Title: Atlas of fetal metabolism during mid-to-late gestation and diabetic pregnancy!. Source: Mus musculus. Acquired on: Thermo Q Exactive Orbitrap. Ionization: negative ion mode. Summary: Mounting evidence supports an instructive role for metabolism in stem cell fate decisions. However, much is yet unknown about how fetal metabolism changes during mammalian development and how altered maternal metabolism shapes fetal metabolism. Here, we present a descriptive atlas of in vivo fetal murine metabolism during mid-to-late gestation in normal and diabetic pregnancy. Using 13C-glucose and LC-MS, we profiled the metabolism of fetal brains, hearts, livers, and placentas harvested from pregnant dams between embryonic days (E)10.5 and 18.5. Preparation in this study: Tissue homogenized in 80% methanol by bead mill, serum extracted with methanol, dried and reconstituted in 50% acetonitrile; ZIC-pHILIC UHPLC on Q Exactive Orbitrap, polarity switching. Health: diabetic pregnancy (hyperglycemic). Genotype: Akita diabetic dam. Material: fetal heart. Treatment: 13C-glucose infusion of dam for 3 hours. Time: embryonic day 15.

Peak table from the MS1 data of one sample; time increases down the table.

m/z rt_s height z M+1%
236.1649 1380 1.2e4 - -
388.8907 1380 1.2e4 - -
234.1491 1380 1.2e4 - -
361.2591 1380 1.1e4 - -
355.1866 1380 9.8e3 - -
154.9459 1383 8.4e4 - -
235.1806 1383 7.9e4 - -
207.0110 1383 6.3e4 - -
189.1305 1383 4.8e4 - -
174.9534 1383 3.9e4 - -
247.1809 1383 3.8e4 - -
233.1902 1383 2.7e4 - -
79.9555 1383 2.5e4 - -
94.9688 1383 1.9e4 - -
248.1649 1383 1.6e4 - -
133.9903 1383 1.5e4 - -
306.0025 1383 1.4e4 - -
498.8276 1383 1.3e4 - -
420.8526 1383 1.2e4 - -
499.1475 1383 1.2e4 - -
444.1975 1383 1.1e4 - -
155.9456 1383 9.7e3 - -
232.9238 1386 6.1e4 - -
163.1113 1386 1.8e4 - -
208.9337 1386 1.8e4 - -
167.0811 1386 1.2e4 - -
233.9234 1386 1.1e4 - -
329.2872 1386 1.0e4 - -
220.8862 1386 1.0e4 - -
101.9794 1386 9.5e3 - -
147.0286 1386 9.2e3 - -
235.9527 1390 4.5e4 - -
248.9725 1390 3.0e4 - -
167.1177 1390 1.9e4 - -
158.9104 1390 1.3e4 - -
160.9102 1390 1.3e4 - -
219.1390 1390 1.2e4 - -
310.9013 1390 9.2e3 - -
182.9874 1393 8.4e4 - -
114.9348 1393 5.0e4 - -
120.0440 1393 2.8e4 - -
97.0393 1393 1.1e4 - -
432.8973 1393 1.0e4 - -
484.8782 1393 9.8e3 - -
398.8715 1396 1.8e4 - -
127.9467 1396 1.3e4 - -
358.8795 1400 2.9e4 - -
167.0524 1400 1.6e4 - -
338.8943 1400 9.7e3 - -
411.0887 1403 3.4e4 - -
272.8826 1403 2.2e4 - -
436.8563 1403 1.1e4 - -
380.8612 1407 9.4e3 - -
336.8975 1414 6.9e4 - -
167.0521 1414 1.6e4 - -
94.9823 1414 1.3e4 - -
259.1056 1414 9.4e3 - -
116.9330 1418 2.2e4 - -
485.1323 1418 1.4e4 - -
376.8899 1418 1.3e4 - -
398.0200 1421 1.3e4 - -
139.9367 1425 2.7e4 - -
166.0457 1425 2.2e4 - -
337.8973 1429 2.1e4 - -
169.0853 1429 1.1e4 - -
126.9036 1429 9.9e3 - -
242.2198 1429 9.5e3 - -
184.9857 1432 3.4e4 - -
182.9463 1432 2.9e4 - -
396.0245 1432 2.7e4 - -
182.9762 1432 2.3e4 - -
335.9012 1432 2.1e4 - -
216.9640 1432 1.4e4 - -
166.0648 1436 2.3e4 - -
96.9834 1436 2.0e4 - -
251.0310 1436 1.0e4 - -
165.9962 1440 1.2e4 - -
148.9512 1440 1.0e4 - -
182.8972 1443 5.4e4 - -
166.0752 1443 2.6e4 - -
379.9080 1443 1.6e4 - -
402.8863 1443 1.4e4 - -
182.9543 1447 8.5e4 - -
380.9044 1447 3.4e4 - -
259.9201 1447 2.7e4 - -
184.9940 1447 1.2e4 - -
144.1097 1447 1.0e4 - -
275.0916 1447 9.4e3 - -
184.9324 1450 3.4e4 - -
182.9961 1450 3.3e4 - -
169.0855 1450 1.5e4 - -
260.9173 1450 1.4e4 - -
94.9693 1454 2.1e4 - -
83.0236 1458 1.8e4 - -
184.9684 1458 1.7e4 - -
480.8634 1458 1.2e4 - -
258.1128 1458 1.0e4 - -
340.2023 1458 9.5e3 - -
374.2439 1458 9.5e3 - -
104.9986 1461 1.5e4 - -
187.1326 1461 1.1e4 - -
279.2322 1461 1.1e4 - -
309.1707 1465 1.2e4 - -
374.0428 1465 1.0e4 - -
99.0185 1465 9.9e3 - -
182.9391 1468 3.2e4 - -
169.0851 1468 1.3e4 - -
469.0112 1468 1.3e4 - -
324.9092 1468 1.2e4 - -
381.9041 1468 9.6e3 - -
275.9345 1472 3.4e4 - -
167.0524 1472 2.0e4 - -
278.9278 1472 1.4e4 - -
439.8744 1472 1.2e4 - -
184.9253 1472 1.1e4 - -
196.0966 1472 1.0e4 - -
159.1014 1476 1.2e4 - -
240.1597 1476 9.9e3 - -
396.8641 1476 9.7e3 - -
147.0286 1476 9.7e3 - -
302.9272 1479 2.6e4 - -
248.0794 1479 2.2e4 - -
182.9545 1483 8.6e4 - -
257.9240 1483 4.1e4 - -
184.9513 1483 2.7e4 - -
277.9307 1483 2.5e4 - -
166.0460 1483 2.2e4 - -
182.9452 1483 2.2e4 - -
154.9584 1483 9.1e3 - -
182.9788 1486 2.8e4 - -
440.8710 1486 2.0e4 - -
241.9641 1486 1.5e4 - -
235.1331 1486 1.1e4 - -
165.9961 1486 1.0e4 - -
127.0134 1486 9.7e3 - -
169.1219 1490 1.6e4 - -
172.1409 1490 1.1e4 - -
182.9910 1493 1.0e5 - -
184.9879 1493 3.6e4 - -
166.0767 1493 2.9e4 - -
183.0281 1497 5.1e4 - -
185.0264 1497 2.1e4 - -
301.9309 1497 1.4e4 - -
106.0396 1501 3.8e4 - -
184.9684 1501 1.7e4 - -
376.0708 1501 9.2e3 - -
163.9862 1504 2.2e4 - -
167.0522 1504 2.1e4 - -
155.0335 1504 9.7e3 - -
226.1801 1504 9.4e3 - -
169.0857 1508 1.4e4 - -
221.1172 1508 1.0e4 - -
144.1096 1508 9.2e3 - -
436.0372 1512 1.0e4 - -
144.9660 1512 1.0e4 - -
167.0810 1512 9.6e3 - -
182.8973 1519 4.6e4 - -
166.0306 1523 2.8e4 - -
172.0602 1523 1.2e4 - -
225.0760 1529 1.0e4 - -
184.9761 1529 9.6e3 - -
265.0856 1529 9.2e3 - -
182.9341 1533 8.2e4 - -
167.0524 1533 2.2e4 - -
169.0850 1533 1.3e4 - -
145.1220 1533 1.2e4 - -
267.1596 1533 1.0e4 - -
471.0077 1536 1.1e4 - -
111.0437 1536 9.3e3 - -
133.9903 1540 9.8e3 - -
182.9938 1544 3.0e4 - -
219.1391 1544 9.3e3 - -
184.9948 1544 9.2e3 - -
182.9876 1547 1.0e5 - -
94.9915 1547 3.9e4 - -
166.0291 1547 3.1e4 - -
182.9969 1547 3.1e4 - -
141.0543 1547 1.1e4 - -
182.9356 1551 1.1e5 - -
184.9328 1551 3.6e4 - -
167.0523 1561 2.3e4 - -
374.0429 1565 9.7e3 - -
186.0756 1568 9.5e3 - -
166.0647 1572 2.1e4 - -
169.0852 1572 9.2e3 - -
182.9554 1579 8.8e4 - -
336.8686 1579 1.1e4 - -
184.9886 1582 3.2e4 - -
166.0775 1582 3.0e4 - -
94.9915 1582 3.0e4 - -
184.9286 1582 1.4e4 - -
259.9316 1582 9.7e3 - -
182.9384 1586 6.0e4 - -
183.0280 1586 5.0e4 - -
182.9326 1586 3.1e4 - -
166.1104 1586 1.3e4 - -
166.0309 1589 2.9e4 - -
94.9698 1593 1.1e4 - -
192.0690 1593 9.6e3 - -
167.0524 1597 2.6e4 - -
